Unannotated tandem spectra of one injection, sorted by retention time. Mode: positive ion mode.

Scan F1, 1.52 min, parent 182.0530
80.980 Th / 14
97.988 Th / 12
100.026 Th / 14
107.038 Th / 41
109.055 Th / 13
125.008 Th / 13
134.051 Th / 100
135.053 Th / 19
150.010 Th / 23
168.032 Th / 29

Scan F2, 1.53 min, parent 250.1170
107.038 Th / 14
132.909 Th / 7
134.049 Th / 100
135.053 Th / 11
149.912 Th / 8
150.004 Th / 15
165.028 Th / 18
167.032 Th / 8
182.054 Th / 28
183.057 Th / 9

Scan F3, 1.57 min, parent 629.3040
241.083 Th / 14
243.107 Th / 7
245.068 Th / 52
364.209 Th / 7
407.227 Th / 100
408.231 Th / 27
409.241 Th / 39
410.242 Th / 7
463.174 Th / 7
629.306 Th / 98

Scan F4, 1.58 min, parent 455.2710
100.076 Th / 61
116.057 Th / 100
130.089 Th / 19
149.944 Th / 52
151.943 Th / 31
179.978 Th / 21
212.954 Th / 55
229.958 Th / 29
259.971 Th / 26
267.997 Th / 67

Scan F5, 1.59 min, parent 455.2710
100.079 Th / 50
116.057 Th / 100
148.030 Th / 22
149.947 Th / 35
151.943 Th / 35
229.958 Th / 15
259.969 Th / 16
266.001 Th / 23
266.998 Th / 31
268.000 Th / 52

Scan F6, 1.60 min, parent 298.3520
116.057 Th / 53
117.974 Th / 6
121.913 Th / 34
123.916 Th / 11
149.947 Th / 75
151.944 Th / 25
152.945 Th / 14
158.195 Th / 37
186.222 Th / 20
298.351 Th / 100

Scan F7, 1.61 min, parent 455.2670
100.080 Th / 33
116.055 Th / 100
148.029 Th / 27
151.945 Th / 48
212.959 Th / 43
229.965 Th / 15
259.971 Th / 36
266.003 Th / 34
266.995 Th / 22
268.000 Th / 99

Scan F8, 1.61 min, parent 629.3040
245.073 Th / 19
259.098 Th / 41
344.213 Th / 9
391.223 Th / 12
407.227 Th / 100
408.232 Th / 19
409.241 Th / 13
410.239 Th / 10
435.178 Th / 13
629.303 Th / 32

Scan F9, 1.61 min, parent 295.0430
88.024 Th / 23
100.079 Th / 25
116.057 Th / 50
117.973 Th / 18
121.917 Th / 24
148.029 Th / 16
149.947 Th / 96
158.196 Th / 83
180.081 Th / 17
186.225 Th / 100

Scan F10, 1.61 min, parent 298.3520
88.025 Th / 14
116.057 Th / 82
121.916 Th / 34
123.916 Th / 20
149.946 Th / 85
151.945 Th / 47
158.194 Th / 33
167.954 Th / 13
186.228 Th / 26
298.352 Th / 100

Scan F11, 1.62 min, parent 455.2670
100.078 Th / 58
116.056 Th / 62
130.086 Th / 25
148.028 Th / 22
149.944 Th / 20
151.943 Th / 69
169.956 Th / 18
212.961 Th / 23
229.960 Th / 24
267.999 Th / 100

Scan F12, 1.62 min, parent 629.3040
91.057 Th / 12
185.104 Th / 11
241.082 Th / 11
245.067 Th / 91
259.098 Th / 16
363.216 Th / 11
407.223 Th / 100
408.229 Th / 28
409.234 Th / 54
629.303 Th / 46

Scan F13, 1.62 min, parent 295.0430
88.024 Th / 9
103.961 Th / 10
109.042 Th / 14
116.056 Th / 79
121.915 Th / 61
148.032 Th / 17
149.948 Th / 100
158.193 Th / 54
167.954 Th / 15
186.229 Th / 53

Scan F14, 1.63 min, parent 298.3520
116.056 Th / 39
121.916 Th / 21
123.913 Th / 12
149.947 Th / 48
151.946 Th / 19
158.195 Th / 26
167.957 Th / 9
186.226 Th / 34
187.229 Th / 5
298.351 Th / 100

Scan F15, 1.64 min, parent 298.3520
88.026 Th / 11
116.057 Th / 89
121.917 Th / 43
123.914 Th / 9
149.946 Th / 100
151.946 Th / 22
158.194 Th / 43
167.958 Th / 14
186.226 Th / 33
298.352 Th / 88

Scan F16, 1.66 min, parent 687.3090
301.057 Th / 13
303.075 Th / 62
407.228 Th / 62
408.228 Th / 12
409.242 Th / 16
410.240 Th / 9
425.244 Th / 10
521.170 Th / 10
569.280 Th / 9
687.309 Th / 100

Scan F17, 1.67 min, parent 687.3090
301.061 Th / 20
303.074 Th / 72
313.183 Th / 16
407.228 Th / 80
408.230 Th / 20
409.244 Th / 50
410.247 Th / 15
426.232 Th / 9
521.171 Th / 17
687.304 Th / 100

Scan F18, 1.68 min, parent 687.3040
243.102 Th / 17
269.072 Th / 22
301.054 Th / 18
303.075 Th / 73
313.179 Th / 16
389.225 Th / 16
407.227 Th / 84
409.241 Th / 49
669.285 Th / 16
687.307 Th / 100

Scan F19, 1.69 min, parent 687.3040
233.112 Th / 12
243.112 Th / 10
301.060 Th / 9
303.052 Th / 7
303.079 Th / 47
313.179 Th / 8
407.227 Th / 27
408.226 Th / 17
409.240 Th / 25
687.307 Th / 100

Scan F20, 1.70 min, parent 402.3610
74.063 Th / 4
81.077 Th / 13
95.090 Th / 10
120.082 Th / 7
131.073 Th / 5
132.079 Th / 12
144.084 Th / 7
174.132 Th / 30
283.269 Th / 100
284.272 Th / 22

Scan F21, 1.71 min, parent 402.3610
83.088 Th / 11
95.090 Th / 8
102.058 Th / 11
120.070 Th / 11
132.084 Th / 19
146.065 Th / 6
174.135 Th / 24
184.115 Th / 6
283.269 Th / 100
284.280 Th / 17

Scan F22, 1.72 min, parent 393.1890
97.080 Th / 22
103.058 Th / 38
107.052 Th / 13
165.978 Th / 10
171.944 Th / 39
229.921 Th / 100
245.134 Th / 50
246.137 Th / 9
247.931 Th / 9
393.187 Th / 39

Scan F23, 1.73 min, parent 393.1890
97.079 Th / 28
103.057 Th / 37
107.052 Th / 12
165.976 Th / 8
171.945 Th / 32
229.922 Th / 100
245.134 Th / 59
246.140 Th / 8
247.931 Th / 14
393.189 Th / 39

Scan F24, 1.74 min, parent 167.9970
90.038 Th / 4
108.006 Th / 19
109.014 Th / 30
110.021 Th / 8
124.025 Th / 17
134.010 Th / 5
135.017 Th / 100
136.024 Th / 33
137.016 Th / 5
167.997 Th / 16

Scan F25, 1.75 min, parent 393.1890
97.079 Th / 24
103.057 Th / 36
107.053 Th / 9
153.070 Th / 8
165.977 Th / 7
171.944 Th / 27
229.920 Th / 100
245.132 Th / 52
247.930 Th / 10
393.187 Th / 35

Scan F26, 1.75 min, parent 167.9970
77.042 Th / 13
90.037 Th / 6
92.053 Th / 8
108.006 Th / 20
109.013 Th / 34
110.020 Th / 11
124.025 Th / 18
135.017 Th / 100
136.024 Th / 32
167.997 Th / 19

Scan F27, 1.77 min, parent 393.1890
97.080 Th / 19
103.057 Th / 24
107.052 Th / 13
131.054 Th / 7
153.068 Th / 6
171.944 Th / 36
229.920 Th / 100
245.134 Th / 43
247.931 Th / 13
393.188 Th / 34

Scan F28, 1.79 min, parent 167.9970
90.036 Th / 4
108.007 Th / 23
109.013 Th / 35
110.019 Th / 9
124.025 Th / 22
134.009 Th / 4
135.017 Th / 100
136.024 Th / 42
137.015 Th / 6
167.998 Th / 19

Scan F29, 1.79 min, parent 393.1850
97.079 Th / 12
103.057 Th / 15
107.052 Th / 8
165.977 Th / 14
171.944 Th / 25
196.939 Th / 5
229.921 Th / 100
245.133 Th / 34
247.931 Th / 13
393.188 Th / 19

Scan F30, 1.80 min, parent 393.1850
97.079 Th / 9
103.057 Th / 18
107.053 Th / 6
153.068 Th / 6
165.975 Th / 7
171.945 Th / 26
229.921 Th / 100
245.134 Th / 29
247.931 Th / 7
393.189 Th / 26

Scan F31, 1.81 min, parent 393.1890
97.080 Th / 16
103.057 Th / 17
109.078 Th / 7
165.973 Th / 9
171.945 Th / 23
228.913 Th / 8
229.921 Th / 100
245.135 Th / 25
247.931 Th / 14
393.190 Th / 20

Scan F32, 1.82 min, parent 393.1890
97.079 Th / 13
103.056 Th / 16
107.052 Th / 11
165.977 Th / 10
171.945 Th / 27
229.921 Th / 100
229.950 Th / 4
245.136 Th / 33
247.936 Th / 11
393.187 Th / 17

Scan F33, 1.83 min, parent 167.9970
77.041 Th / 7
108.006 Th / 21
109.015 Th / 29
110.021 Th / 6
124.024 Th / 20
134.064 Th / 6
135.018 Th / 100
136.024 Th / 32
137.016 Th / 7
168.000 Th / 19

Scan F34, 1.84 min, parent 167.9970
77.043 Th / 24
92.053 Th / 23
108.006 Th / 15
109.015 Th / 42
110.021 Th / 13
124.026 Th / 16
134.064 Th / 10
135.017 Th / 100
136.023 Th / 19
167.998 Th / 10

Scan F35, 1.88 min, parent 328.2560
74.062 Th / 9
91.054 Th / 6
93.072 Th / 7
95.088 Th / 9
106.054 Th / 16
209.879 Th / 100
210.875 Th / 15
211.878 Th / 8
227.889 Th / 38
228.891 Th / 6

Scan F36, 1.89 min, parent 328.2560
79.057 Th / 6
88.043 Th / 7
93.075 Th / 6
95.090 Th / 8
106.054 Th / 14
120.068 Th / 6
209.878 Th / 100
211.877 Th / 12
227.889 Th / 34
229.890 Th / 6

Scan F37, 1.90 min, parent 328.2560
88.040 Th / 5
93.075 Th / 7
102.059 Th / 8
106.053 Th / 26
120.070 Th / 6
209.878 Th / 100
210.878 Th / 16
211.875 Th / 11
227.889 Th / 38
245.898 Th / 6

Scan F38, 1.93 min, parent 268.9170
109.107 Th / 14
121.915 Th / 13
148.026 Th / 15
165.976 Th / 18
171.943 Th / 92
184.117 Th / 19
198.132 Th / 26
229.921 Th / 100
231.920 Th / 29
247.917 Th / 24

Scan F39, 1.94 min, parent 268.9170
116.055 Th / 26
144.051 Th / 25
148.030 Th / 33
165.976 Th / 27
171.943 Th / 100
173.941 Th / 32
178.116 Th / 20
229.907 Th / 19
229.921 Th / 94
231.919 Th / 40

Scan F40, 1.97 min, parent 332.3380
185.111 Th / 11
240.273 Th / 100
241.281 Th / 19
258.901 Th / 11
276.906 Th / 26
301.185 Th / 23
302.174 Th / 18
316.197 Th / 14
317.203 Th / 7
332.339 Th / 15

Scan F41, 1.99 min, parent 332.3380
167.997 Th / 3
172.108 Th / 4
192.881 Th / 3
231.875 Th / 4
240.273 Th / 100
241.278 Th / 23
258.901 Th / 21
276.899 Th / 11
301.175 Th / 6
302.179 Th / 4

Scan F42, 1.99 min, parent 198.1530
70.067 Th / 6
72.942 Th / 17
91.046 Th / 28
120.947 Th / 8
120.956 Th / 15
138.954 Th / 100
142.070 Th / 10
156.964 Th / 20
170.094 Th / 8
193.096 Th / 11

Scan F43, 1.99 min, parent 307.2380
100.079 Th / 2
192.876 Th / 2
207.895 Th / 2
208.894 Th / 3
209.878 Th / 100
210.882 Th / 14
227.890 Th / 30
250.906 Th / 4
268.921 Th / 2
280.214 Th / 3

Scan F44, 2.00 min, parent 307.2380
100.077 Th / 3
192.877 Th / 5
207.881 Th / 4
209.878 Th / 100
210.883 Th / 12
227.889 Th / 26
228.878 Th / 4
245.905 Th / 2
250.907 Th / 4

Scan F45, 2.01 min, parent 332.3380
230.860 Th / 5
236.259 Th / 3
240.273 Th / 100
241.275 Th / 17
242.278 Th / 3
258.894 Th / 11
276.906 Th / 9
278.890 Th / 4
291.072 Th / 3
301.178 Th / 3

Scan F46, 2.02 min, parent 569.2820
185.047 Th / 21
201.028 Th / 9
201.042 Th / 24
203.054 Th / 13
232.880 Th / 7
379.181 Th / 23
389.214 Th / 20
391.227 Th / 30
391.249 Th / 7
569.282 Th / 100

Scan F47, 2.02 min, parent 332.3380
91.057 Th / 100
92.061 Th / 11
166.992 Th / 2
240.275 Th / 26
241.274 Th / 3
332.343 Th / 3

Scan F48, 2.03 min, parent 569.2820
185.044 Th / 9
201.043 Th / 10
203.059 Th / 20
379.177 Th / 22
379.260 Th / 8
380.181 Th / 5
389.209 Th / 9
391.225 Th / 19
391.257 Th / 7
569.283 Th / 100

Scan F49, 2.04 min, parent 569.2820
91.057 Th / 6
201.042 Th / 28
203.055 Th / 13
231.053 Th / 7
379.179 Th / 25
380.183 Th / 9
389.217 Th / 7
391.230 Th / 35
392.236 Th / 10
569.283 Th / 100

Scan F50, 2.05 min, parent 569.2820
135.080 Th / 14
201.042 Th / 15
203.059 Th / 16
213.096 Th / 9
379.156 Th / 12
379.183 Th / 26
389.218 Th / 14
391.226 Th / 44
392.234 Th / 17
569.283 Th / 100

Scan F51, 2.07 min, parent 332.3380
83.058 Th / 4
91.057 Th / 100
92.061 Th / 6
126.096 Th / 4
159.090 Th / 4
240.276 Th / 28
241.280 Th / 4
258.890 Th / 10
270.234 Th / 5
278.896 Th / 4

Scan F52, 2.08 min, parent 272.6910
144.085 Th / 54
156.085 Th / 41
157.092 Th / 74
158.100 Th / 60
170.101 Th / 55
171.106 Th / 100
174.133 Th / 47
178.115 Th / 66
186.132 Th / 78
198.131 Th / 63

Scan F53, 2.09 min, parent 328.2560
81.072 Th / 11
88.041 Th / 12
91.059 Th / 15
95.088 Th / 9
106.054 Th / 39
209.878 Th / 100
210.874 Th / 10
211.879 Th / 8
227.890 Th / 39
228.889 Th / 9

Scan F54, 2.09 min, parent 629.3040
241.087 Th / 10
245.078 Th / 11
313.185 Th / 15
407.227 Th / 44
408.228 Th / 18
409.245 Th / 17
463.161 Th / 30
463.190 Th / 7
594.758 Th / 8
629.297 Th / 100

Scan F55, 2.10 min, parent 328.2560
77.041 Th / 6
81.073 Th / 16
88.044 Th / 22
91.059 Th / 11
93.074 Th / 7
95.089 Th / 11
106.054 Th / 58
109.104 Th / 7
209.879 Th / 100
227.889 Th / 44

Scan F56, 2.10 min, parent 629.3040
217.121 Th / 15
243.102 Th / 19
245.070 Th / 37
313.177 Th / 14
407.228 Th / 69
409.238 Th / 40
463.160 Th / 25
463.183 Th / 12
464.156 Th / 11
629.306 Th / 100

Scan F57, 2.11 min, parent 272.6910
143.074 Th / 31
157.092 Th / 72
158.103 Th / 45
163.090 Th / 31
171.107 Th / 100
174.132 Th / 59
178.111 Th / 31
184.116 Th / 33
186.133 Th / 42
198.131 Th / 52

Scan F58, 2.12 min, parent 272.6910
144.081 Th / 27
150.085 Th / 30
157.093 Th / 41
158.099 Th / 55
163.092 Th / 35
171.108 Th / 100
178.113 Th / 30
186.132 Th / 44
198.132 Th / 37
250.155 Th / 50

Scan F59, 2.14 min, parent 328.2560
81.073 Th / 14
88.040 Th / 21
95.087 Th / 15
106.054 Th / 59
121.105 Th / 9
209.879 Th / 100
210.880 Th / 11
211.878 Th / 8
227.890 Th / 25
228.888 Th / 8

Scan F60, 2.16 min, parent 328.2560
81.073 Th / 5
88.043 Th / 15
93.073 Th / 6
106.054 Th / 31
107.090 Th / 9
109.104 Th / 4
209.878 Th / 100
210.880 Th / 19
211.876 Th / 9
227.890 Th / 39

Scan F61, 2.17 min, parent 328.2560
79.055 Th / 3
88.042 Th / 7
106.054 Th / 19
107.087 Th / 5
209.880 Th / 100
210.876 Th / 13
211.876 Th / 7
227.890 Th / 42
229.882 Th / 3
245.901 Th / 11

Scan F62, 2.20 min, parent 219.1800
91.057 Th / 66
103.058 Th / 35
105.075 Th / 44
119.088 Th / 49
121.101 Th / 31
129.072 Th / 28
132.092 Th / 24
147.083 Th / 21
175.151 Th / 18
203.147 Th / 100

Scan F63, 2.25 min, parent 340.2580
67.055 Th / 19
79.059 Th / 34
81.076 Th / 36
93.073 Th / 28
95.088 Th / 100
105.073 Th / 20
106.053 Th / 76
107.096 Th / 22
109.104 Th / 26
121.107 Th / 19

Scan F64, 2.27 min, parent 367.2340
91.058 Th / 98
105.073 Th / 100
117.073 Th / 82
128.065 Th / 92
129.073 Th / 100
131.090 Th / 75
141.075 Th / 85
143.091 Th / 61
153.072 Th / 53
181.107 Th / 76

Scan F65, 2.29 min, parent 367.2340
91.057 Th / 86
105.074 Th / 50
117.073 Th / 78
128.065 Th / 60
129.074 Th / 100
131.091 Th / 51
141.075 Th / 44
143.090 Th / 42
155.090 Th / 47
181.107 Th / 41

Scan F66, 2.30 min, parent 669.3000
143.015 Th / 6
153.068 Th / 5
213.089 Th / 8
285.071 Th / 5
301.064 Th / 53
303.077 Th / 100
304.075 Th / 10
389.213 Th / 5
391.230 Th / 39
392.228 Th / 6

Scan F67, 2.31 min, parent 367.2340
91.057 Th / 89
105.073 Th / 59
115.057 Th / 60
117.074 Th / 73
128.066 Th / 79
129.072 Th / 100
131.089 Th / 69
141.073 Th / 60
143.091 Th / 65
155.090 Th / 61

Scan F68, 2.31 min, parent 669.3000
145.103 Th / 4
213.094 Th / 7
214.097 Th / 5
301.061 Th / 37
303.076 Th / 100
304.071 Th / 7
389.220 Th / 18
391.230 Th / 31
393.229 Th / 11
669.296 Th / 15

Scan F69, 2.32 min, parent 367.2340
91.057 Th / 100
105.073 Th / 66
128.067 Th / 36
129.073 Th / 68
131.090 Th / 54
141.072 Th / 55
143.090 Th / 44
155.089 Th / 43
169.105 Th / 40
181.105 Th / 41

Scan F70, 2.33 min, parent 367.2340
91.057 Th / 100
105.073 Th / 59
129.074 Th / 70
131.091 Th / 49
141.074 Th / 57
143.089 Th / 48
155.088 Th / 51
165.074 Th / 51
167.089 Th / 54
181.104 Th / 45

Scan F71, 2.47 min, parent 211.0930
115.058 Th / 66
139.058 Th / 11
140.053 Th / 52
141.053 Th / 17
167.065 Th / 49
168.070 Th / 33
169.081 Th / 100
192.070 Th / 30
193.081 Th / 64
211.095 Th / 12

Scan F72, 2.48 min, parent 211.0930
115.058 Th / 48
140.053 Th / 33
167.062 Th / 19
168.069 Th / 29
169.080 Th / 100
170.080 Th / 12
192.074 Th / 20
193.080 Th / 49
194.082 Th / 15
211.091 Th / 17

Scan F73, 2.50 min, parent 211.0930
115.056 Th / 57
140.055 Th / 28
141.060 Th / 17
166.065 Th / 12
167.066 Th / 31
168.072 Th / 30
169.079 Th / 100
170.086 Th / 22
192.073 Th / 21
193.080 Th / 61

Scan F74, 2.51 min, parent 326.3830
186.225 Th / 37
187.234 Th / 5
207.887 Th / 4
209.879 Th / 100
210.880 Th / 7
211.875 Th / 6
227.890 Th / 22
228.890 Th / 3
245.901 Th / 16
326.383 Th / 49

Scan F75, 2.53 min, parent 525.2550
91.058 Th / 12
105.076 Th / 5
121.062 Th / 14
155.084 Th / 5
202.934 Th / 8
203.095 Th / 4
363.201 Th / 6
407.231 Th / 100
408.233 Th / 31
425.811 Th / 6

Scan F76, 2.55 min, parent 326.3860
186.226 Th / 47
187.231 Th / 4
209.878 Th / 84
210.876 Th / 6
210.891 Th / 4
211.875 Th / 4
227.890 Th / 33
228.891 Th / 5
245.903 Th / 4
326.385 Th / 100

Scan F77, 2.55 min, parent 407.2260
174.130 Th / 91
190.121 Th / 50
219.010 Th / 100
268.150 Th / 84
338.852 Th / 60
347.820 Th / 83
352.261 Th / 83
352.286 Th / 59
376.111 Th / 82
407.221 Th / 73

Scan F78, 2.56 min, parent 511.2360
91.059 Th / 5
95.089 Th / 3
143.089 Th / 3
217.123 Th / 3
241.087 Th / 3
363.202 Th / 10
364.205 Th / 3
388.066 Th / 6
407.227 Th / 100
408.232 Th / 20

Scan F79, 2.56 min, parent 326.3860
184.205 Th / 4
186.225 Th / 48
187.231 Th / 5
207.882 Th / 7
209.878 Th / 90
210.882 Th / 12
211.870 Th / 4
227.887 Th / 39
245.898 Th / 4
326.385 Th / 100

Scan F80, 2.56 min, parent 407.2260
149.065 Th / 67
153.071 Th / 100
161.025 Th / 36
186.138 Th / 59
246.148 Th / 36
266.138 Th / 44
299.158 Th / 63
304.085 Th / 37
312.234 Th / 35
352.267 Th / 47

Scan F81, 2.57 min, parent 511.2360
91.057 Th / 4
95.089 Th / 3
119.052 Th / 3
213.091 Th / 3
217.125 Th / 3
363.201 Th / 10
364.201 Th / 3
388.068 Th / 4
407.226 Th / 100
408.229 Th / 26

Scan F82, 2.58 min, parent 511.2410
91.059 Th / 4
105.075 Th / 3
117.072 Th / 3
217.124 Th / 4
241.088 Th / 3
363.200 Th / 13
388.067 Th / 3
407.227 Th / 100
408.229 Th / 30
409.233 Th / 3

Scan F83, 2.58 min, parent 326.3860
93.065 Th / 4
186.227 Th / 23
198.937 Th / 4
209.878 Th / 100
210.881 Th / 10
211.881 Th / 6
227.888 Th / 41
245.898 Th / 8
281.133 Th / 5
326.384 Th / 48

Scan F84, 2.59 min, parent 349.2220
91.057 Th / 43
105.074 Th / 59
128.066 Th / 53
129.073 Th / 66
141.074 Th / 100
155.091 Th / 86
165.073 Th / 47
167.090 Th / 93
181.106 Th / 76
195.120 Th / 48

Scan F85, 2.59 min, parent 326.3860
186.225 Th / 15
207.880 Th / 7
209.879 Th / 100
210.880 Th / 11
211.877 Th / 7
227.892 Th / 39
228.893 Th / 6
245.900 Th / 7
246.901 Th / 4
326.384 Th / 26

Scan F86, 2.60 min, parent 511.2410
91.058 Th / 5
93.072 Th / 3
129.074 Th / 3
213.089 Th / 4
217.122 Th / 3
363.200 Th / 12
364.200 Th / 3
388.067 Th / 4
407.227 Th / 100
408.232 Th / 22

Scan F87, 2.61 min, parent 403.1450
183.034 Th / 16
211.030 Th / 7
327.098 Th / 11
329.072 Th / 6
330.080 Th / 9
331.077 Th / 6
343.047 Th / 5
358.080 Th / 6
373.099 Th / 100
374.099 Th / 12

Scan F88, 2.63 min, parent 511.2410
81.070 Th / 3
91.061 Th / 6
117.075 Th / 4
129.075 Th / 3
241.087 Th / 5
329.178 Th / 5
363.197 Th / 8
388.077 Th / 10
407.230 Th / 100
408.226 Th / 25

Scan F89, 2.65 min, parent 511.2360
79.056 Th / 7
81.075 Th / 13
95.088 Th / 6
117.077 Th / 8
213.097 Th / 8
240.890 Th / 9
363.202 Th / 17
364.204 Th / 6
407.228 Th / 100
408.225 Th / 7

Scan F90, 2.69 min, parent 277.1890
129.073 Th / 28
132.909 Th / 37
133.914 Th / 71
149.909 Th / 54
150.919 Th / 32
167.920 Th / 27
179.110 Th / 68
217.163 Th / 28
235.173 Th / 100
236.180 Th / 25

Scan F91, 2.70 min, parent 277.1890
123.047 Th / 14
132.907 Th / 24
133.916 Th / 26
149.913 Th / 12
167.919 Th / 14
179.111 Th / 81
180.116 Th / 12
219.140 Th / 15
235.176 Th / 100
236.178 Th / 16

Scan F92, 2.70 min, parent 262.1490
186.094 Th / 13
187.102 Th / 16
188.110 Th / 6
202.131 Th / 6
203.134 Th / 19
206.085 Th / 5
232.102 Th / 14
246.117 Th / 100
247.123 Th / 36
262.148 Th / 25

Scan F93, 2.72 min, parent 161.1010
77.042 Th / 53
91.058 Th / 59
103.058 Th / 55
105.073 Th / 61
121.069 Th / 54
127.058 Th / 39
128.065 Th / 41
131.053 Th / 100
145.069 Th / 58
146.077 Th / 44

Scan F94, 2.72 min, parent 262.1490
146.102 Th / 6
173.088 Th / 4
186.094 Th / 14
187.104 Th / 14
203.135 Th / 12
206.089 Th / 5
232.103 Th / 14
246.118 Th / 100
247.124 Th / 32
262.150 Th / 22

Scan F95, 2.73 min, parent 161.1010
77.042 Th / 52
91.057 Th / 52
103.058 Th / 48
105.074 Th / 53
115.059 Th / 40
121.068 Th / 56
128.066 Th / 36
131.053 Th / 100
145.069 Th / 55
146.075 Th / 43

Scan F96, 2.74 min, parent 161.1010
77.041 Th / 38
91.057 Th / 38
103.058 Th / 52
105.072 Th / 54
115.057 Th / 38
121.068 Th / 47
127.059 Th / 37
131.052 Th / 100
145.069 Th / 52
146.076 Th / 46

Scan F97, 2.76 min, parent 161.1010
77.042 Th / 35
91.057 Th / 44
103.057 Th / 46
105.073 Th / 68
115.057 Th / 29
121.068 Th / 45
127.058 Th / 32
131.052 Th / 100
145.069 Th / 60
146.076 Th / 44

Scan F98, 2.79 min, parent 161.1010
77.042 Th / 49
91.057 Th / 66
103.057 Th / 39
105.073 Th / 46
115.057 Th / 47
117.072 Th / 39
127.057 Th / 31
131.053 Th / 100
145.069 Th / 48
146.076 Th / 37

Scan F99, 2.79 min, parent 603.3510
131.089 Th / 11
188.066 Th / 11
204.188 Th / 16
237.126 Th / 12
266.160 Th / 11
288.162 Th / 42
330.173 Th / 17
380.224 Th / 100
381.225 Th / 22
603.351 Th / 18

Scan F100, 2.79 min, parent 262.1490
145.069 Th / 6
146.100 Th / 6
173.091 Th / 7
187.104 Th / 16
202.126 Th / 6
203.137 Th / 11
232.101 Th / 16
246.118 Th / 100
247.123 Th / 35
262.150 Th / 28

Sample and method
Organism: Bacillus velezensis
Instrument: Xevo G2 Q-Tof
Preparation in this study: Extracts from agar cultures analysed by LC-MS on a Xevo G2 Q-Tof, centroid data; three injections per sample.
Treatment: monoculture (no co-culture partner)
Medium: PDA
Title: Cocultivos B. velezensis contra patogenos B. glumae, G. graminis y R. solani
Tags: coculture
Accession: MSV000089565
